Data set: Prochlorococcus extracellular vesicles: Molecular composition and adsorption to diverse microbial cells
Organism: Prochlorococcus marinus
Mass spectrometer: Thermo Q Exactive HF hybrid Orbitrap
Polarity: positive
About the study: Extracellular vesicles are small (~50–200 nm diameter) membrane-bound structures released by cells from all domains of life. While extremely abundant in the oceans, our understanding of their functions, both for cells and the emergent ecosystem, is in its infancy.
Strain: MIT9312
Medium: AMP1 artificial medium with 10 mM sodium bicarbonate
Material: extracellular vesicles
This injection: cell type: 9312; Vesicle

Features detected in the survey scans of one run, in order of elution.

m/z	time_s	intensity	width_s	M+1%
819.074	612	3.0e5	57	16
870.080	612	2.6e5	47	-
311.548	612	1.8e5	41	-
711.569	612	1.6e5	21	-
869.081	612	1.0e5	27	-
577.563	612	8.7e4	11	-
879.065	612	8.6e4	35	-
606.560	612	6.9e4	10	-
761.026	612	6.3e4	15	-
709.571	612	4.5e4	8	-
684.203	612	4.1e4	9	-
603.066	613	4.0e5	62	-
228.207	613	2.0e5	10	-
666.055	613	1.3e5	59	-
873.574	613	1.2e5	21	-
741.565	613	6.2e4	17	-
399.042	613	5.9e4	13	-
762.025	613	5.4e4	7	-
451.045	613	5.4e4	8	-
89.072	613	4.8e4	5	-
657.067	613	4.1e4	10	-
558.051	614	1.4e5	62	-
475.551	614	5.9e4	12	-
760.027	614	4.9e4	13	-
609.057	615	4.9e5	61	-
877.070	615	2.9e5	49	-
397.045	615	2.7e5	78	-
364.552	615	2.1e5	58	-
611.054	615	1.8e5	57	-
421.549	615	1.6e5	33	-
449.048	615	1.6e5	61	-
498.057	615	1.5e5	43	-
223.192	615	1.4e5	13	14
875.570	615	1.1e5	34	-
868.081	615	5.9e4	22	-
880.064	615	5.6e4	8	-
604.564	615	4.8e4	9	-
289.041	616	3.1e5	78	-
366.549	616	2.1e5	42	-
712.568	616	2.0e5	49	-
232.044	616	1.7e5	78	-
502.051	616	1.2e5	48	-
94.546	616	1.1e5	5	-
526.558	616	1.0e5	7	-
176.071	616	1.0e5	67	-
219.960	616	4.1e4	5	-
601.018	616	4.0e4	9	-
181.038	617	5.9e5	82	-
821.071	617	2.7e5	62	-
452.045	617	2.4e5	82	-
221.128	617	2.3e5	18	-
874.572	617	1.1e5	16	-
825.064	617	1.1e5	45	-
815.078	617	9.6e4	56	-
725.049	617	9.5e4	43	-
390.054	617	8.9e4	24	-
507.045	617	8.7e4	48	-
877.568	617	5.1e4	9	-
608.558	617	4.6e4	14	-
103.051	617	4.5e4	11	-
870.578	617	4.0e4	18	-
606.062	618	5.2e5	48	-
656.070	618	4.7e5	61	-
447.051	618	4.2e5	55	-
339.048	618	3.8e5	78	-
420.550	618	3.3e5	49	-
604.065	618	2.7e5	59	-
708.074	618	2.2e5	64	-
823.068	618	2.2e5	57	-
817.076	618	2.0e5	57	-
878.069	618	1.9e5	48	-
553.558	618	1.9e5	53	-
500.054	618	1.9e5	56	-
554.557	618	1.8e5	28	54
471.557	618	1.5e5	43	-
129.139	618	1.5e5	13	-
473.554	618	1.4e5	36	-
610.056	618	1.1e5	35	-
474.552	618	1.1e5	16	-
525.558	618	9.8e4	27	-
234.041	618	8.4e4	53	-
580.559	618	8.1e4	7	-
170.994	618	6.9e4	22	-
661.062	618	6.4e4	21	-
88.064	618	5.9e4	8	-
528.555	618	4.0e4	8	-
344.041	619	4.2e5	91	-
664.058	619	3.3e5	77	-
713.567	619	2.0e5	41	-
716.563	619	1.1e5	13	-
872.575	619	9.1e4	35	-
710.570	619	8.9e4	16	-
224.030	619	5.6e4	44	-
763.025	619	3.9e4	6	-
152.983	621	3.3e5	47	15
239.037	621	2.0e5	45	-
205.986	621	1.7e5	46	-
156.978	621	7.3e4	22	-
241.034	621	7.0e4	14	-
216.021	621	6.0e4	12	-
166.957	621	4.6e4	8	-
537.166	621	4.2e4	43	-
156.984	622	4.6e5	40	-
209.987	622	4.1e5	28	-
211.984	622	2.7e5	24	-
207.984	622	2.1e5	27	-
209.981	622	7.9e4	26	-
168.961	622	6.8e4	11	-
213.982	622	6.3e4	13	-
214.017	622	5.5e4	8	-
170.010	622	5.4e4	5	-
178.134	622	5.1e4	12	-
170.958	622	4.0e4	8	-
158.981	623	1.6e5	21	-
282.146	623	1.6e5	8	-
202.004	623	1.0e5	11	-
212.020	623	5.8e4	22	-
174.995	623	4.8e4	8	-
341.009	623	4.3e4	13	-
172.991	623	4.3e4	13	-
289.929	624	4.4e5	7	26
287.932	624	2.5e5	7	32
293.931	624	1.8e5	8	-
291.934	624	1.5e5	8	-
185.031	624	1.4e5	12	-
80.949	624	1.2e5	15	-
298.927	624	9.1e4	6	-
296.930	624	8.9e4	7	-
279.950	624	7.2e4	10	-
385.849	624	7.1e4	4	-
293.923	624	5.7e4	8	-
383.852	624	5.7e4	4	-
311.068	624	5.3e4	12	-
82.946	624	4.5e4	20	-
198.965	625	3.9e5	9	13
141.006	625	3.9e5	15	15
147.100	625	2.7e5	19	-
294.885	625	2.5e5	6	21
186.028	625	2.5e5	14	-
292.888	625	1.5e5	6	-
277.953	625	1.4e5	9	-
275.956	625	1.1e5	9	-
295.928	625	9.8e4	8	-
202.041	625	8.4e4	16	-
202.960	625	8.2e4	7	-
310.863	625	7.9e4	6	-
311.817	625	7.9e4	5	-
203.043	625	6.6e4	11	-
159.017	625	6.5e4	13	-
260.965	625	6.2e4	7	-
308.866	625	6.1e4	8	-
163.030	625	5.9e4	7	-
313.814	625	5.4e4	6	-
298.879	625	5.3e4	6	-
312.860	625	5.0e4	5	-
161.014	625	3.9e4	11	-
262.963	625	3.9e4	4	-
161.033	626	1.4e5	9	-
214.943	626	1.2e5	9	-
216.940	626	9.4e4	9	-
215.897	626	9.3e4	7	-
177.965	626	6.4e4	7	-
179.962	626	6.3e4	5	-
230.140	626	6.3e4	229	-
245.201	626	5.6e4	80	-
223.033	626	4.5e4	28	-
274.922	626	4.4e4	5	-
275.853	626	4.4e4	5	-
149.112	626	4.2e4	18	-
257.990	627	2.4e5	9	18
85.040	627	1.3e5	404	-
217.894	627	1.2e5	7	-
256.988	627	8.4e4	7	-
113.046	627	4.3e4	34	-
219.892	627	4.2e4	6	-
198.997	628	2.1e5	11	18
214.191	628	1.5e5	13	-
276.919	628	6.8e4	6	-
261.984	628	6.5e4	9	-
273.967	628	5.7e4	9	-
146.118	628	5.5e4	97	-
203.036	628	5.3e4	15	-
258.984	628	5.2e4	5	-
292.023	628	4.7e4	16	-
244.984	628	4.3e4	7	-
232.941	628	4.0e4	8	-
178.123	628	2.7e5	33	13
255.954	628	7.2e4	10	-
313.995	628	7.1e4	12	-
256.955	628	5.9e4	10	-
164.126	628	5.6e4	21	-
258.953	628	5.4e4	8	-
242.987	628	5.3e4	9	-
275.964	628	4.5e4	9	-
244.018	628	4.0e4	11	-
240.023	629	4.5e5	15	17
587.454	629	7.0e4	184	-
216.972	629	6.7e4	13	-
257.951	629	5.4e4	11	-
258.218	629	5.3e4	16	-
251.991	629	5.1e4	26	-
160.133	629	4.5e4	234	-
278.963	629	4.3e4	9	-
105.045	629	4.1e4	132	-
286.977	629	3.9e4	8	-
234.077	630	2.7e5	65	-
214.975	630	1.4e5	13	-
200.994	630	9.8e4	12	-
235.143	630	7.5e4	14	-
182.996	630	7.2e4	13	-
256.001	630	6.8e4	12	-
245.186	630	5.8e4	169	-
400.244	630	4.3e4	22	-
391.094	631	1.5e5	101	-
121.076	631	4.0e4	16	-
240.108	631	3.9e4	5	-
148.097	632	1.7e5	380	-
194.060	632	1.4e5	160	-
180.999	632	1.4e5	17	-
169.074	632	7.7e4	7	-
105.043	633	1.7e5	105	-
237.955	633	7.2e4	32	-
150.113	633	5.3e4	23	-
156.042	633	5.1e4	12	-
276.093	633	5.0e4	50	-
196.977	633	4.4e4	14	-
531.201	633	4.1e4	69	-
306.030	633	4.0e4	11	-
165.063	634	1.3e5	19	-
240.986	634	6.5e4	34	-
116.107	635	2.8e5	19	-
168.025	635	4.4e4	141	-
165.071	636	4.2e5	15	-
309.041	636	1.7e5	57	-
133.105	636	1.4e5	669	-
254.967	636	7.4e4	32	-
170.129	636	6.7e4	173	-
98.097	636	4.0e4	30	-
239.953	636	4.0e4	11	-
189.114	636	4.0e4	119	-
244.264	637	1.7e5	247	-
152.039	637	4.9e4	153	-
130.086	638	3.1e5	780	-
143.120	638	7.1e4	28	-
96.081	639	4.8e4	447	-
125.090	639	4.3e4	37	-
143.114	639	4.1e4	82	-
210.160	639	4.0e4	43	-
90.056	639	3.9e4	26	-
166.135	640	5.5e4	22	-
239.149	640	4.1e4	24	-
367.094	642	3.5e5	45	-
172.116	642	3.5e5	48	-
449.148	642	2.2e5	61	12
187.144	642	6.5e4	32	-
354.051	642	5.6e4	43	-
187.108	642	5.2e4	103	-
282.030	642	4.6e4	37	-
266.084	642	4.1e4	26	-
348.977	642	4.0e4	27	-
130.047	643	3.9e5	9	-
225.207	643	2.5e5	173	-
167.013	643	2.0e5	153	-
125.045	643	7.7e4	153	-
169.046	643	6.6e4	161	-
181.040	643	5.7e4	152	-
185.077	643	4.4e4	52	-
140.057	643	4.0e4	10	-
234.070	644	1.2e5	9	-
171.074	644	5.6e4	8	-
271.008	645	5.8e4	29	-
277.088	645	5.6e4	39	-
270.012	645	5.2e4	32	-
115.123	646	2.9e5	34	-
350.017	646	4.7e4	34	-
225.030	646	4.5e4	96	-
154.061	646	4.2e4	84	-
201.039	647	3.1e5	39	-
275.091	647	2.3e5	68	-
153.033	647	1.7e5	154	-
115.059	647	6.7e4	67	-
142.111	648	5.4e5	370	-
209.052	648	1.6e5	132	-
333.082	648	5.7e4	29	-
291.069	648	4.2e4	72	-
126.077	649	5.8e4	35	-
394.007	649	5.7e4	33	-
239.964	649	4.8e4	27	-
138.092	649	4.6e4	31	-
328.978	649	4.6e4	29	-
319.937	649	4.2e4	20	-
183.029	650	4.1e5	146	-
126.042	650	6.2e4	157	-
439.995	650	4.6e4	25	-
156.991	650	4.5e4	142	-
130.123	651	2.7e5	98	-
199.006	651	1.6e5	31	-
208.039	651	1.6e5	154	-
223.021	651	1.3e5	32	-
183.073	651	1.3e5	148	-
274.057	651	8.4e4	67	-
123.092	651	5.6e4	767	-
454.961	651	5.2e4	30	-
432.238	651	4.4e4	41	-
239.021	652	4.3e5	35	-
237.987	652	4.1e5	29	-
238.989	652	2.0e5	33	-
183.160	652	1.4e5	37	-
437.997	652	7.2e4	35	-
238.951	652	6.8e4	28	-
233.980	652	6.7e4	30	-
295.978	652	5.2e4	24	-
207.059	652	4.6e4	55	-
162.103	652	4.3e4	109	-
124.044	653	3.7e5	158	-
225.021	653	3.7e5	148	-
269.011	653	1.8e5	33	-
239.985	653	1.7e5	28	-
241.019	653	1.7e5	33	-
165.064	653	1.7e5	21	-
222.024	653	1.3e5	32	-
226.103	653	6.7e4	57	-
186.124	653	6.6e4	169	-
302.925	653	5.6e4	27	-
352.981	653	5.5e4	34	-
218.955	653	4.7e4	26	-
396.970	653	4.7e4	31	-
104.082	653	4.7e4	192	-
222.057	653	4.7e4	30	-
289.958	653	3.9e4	22	-
259.008	653	8.9e4	32	-
284.988	653	6.2e4	30	-
167.154	653	6.0e4	220	-
254.999	653	4.6e4	28	-
153.102	653	4.3e4	171	-
313.176	653	4.1e4	22	-
122.007	654	3.7e5	144	-
227.018	654	1.1e5	34	-
252.144	654	7.0e4	86	-
195.032	654	6.7e4	34	-
182.092	655	4.1e4	35	-
250.051	656	6.6e4	61	-
272.295	657	6.3e4	206	-
200.176	657	5.3e4	53	-
396.037	657	4.3e4	10	-
167.061	657	4.2e4	15	-
157.074	658	5.6e5	12	8
111.069	658	1.4e5	12	-
165.030	658	6.6e4	145	-
255.962	658	5.3e4	29	-
241.155	659	5.1e4	190	-
251.223	659	3.9e4	46	-
91.051	661	4.0e4	23	-
254.053	662	1.3e5	11	29
147.113	662	8.5e4	103	-
296.046	662	5.0e4	63	-
343.067	662	4.7e4	6	-
313.044	662	4.2e4	24	-
276.029	662	4.0e4	7	-
313.077	662	4.0e4	8	-
197.096	663	4.7e5	8	11
196.062	663	2.1e5	9	-
255.087	663	2.1e5	10	28
343.054	663	7.9e4	9	-
171.088	663	5.6e4	71	-
103.098	663	5.5e4	97	-
238.123	664	3.1e5	10	15
271.064	664	9.5e4	9	-
113.091	664	8.9e4	207	-
134.101	664	7.7e4	8	-
270.031	664	5.2e4	10	-
254.046	664	4.3e4	5	-
195.028	665	1.1e5	10	-
140.057	665	4.4e4	16	-
101.116	666	6.0e4	41	-
186.222	668	5.0e4	110	-
106.087	669	2.0e5	168	-
165.071	671	4.1e5	18	-
285.030	672	4.7e4	101	-
452.147	673	4.3e4	75	-
274.023	675	1.3e5	11	-
202.180	675	6.4e4	170	-
296.005	677	6.5e4	12	-
132.077	677	5.1e4	104	-
355.934	677	4.2e4	94	-
115.557	677	1.1e5	172	-
275.025	677	4.2e4	14	-
157.097	678	6.3e4	112	-
147.076	678	4.5e4	12	-
142.119	681	9.3e4	15	-
144.928	682	7.2e4	148	-
221.987	686	8.6e4	107	-
313.996	686	6.4e4	60	-
171.185	686	5.6e4	56	-
280.984	686	5.1e4	110	-
373.094	687	8.3e4	73	-
203.956	687	6.2e4	109	-
140.057	688	4.0e4	34	-
166.082	689	1.4e5	145	-
115.059	689	8.4e4	23	-
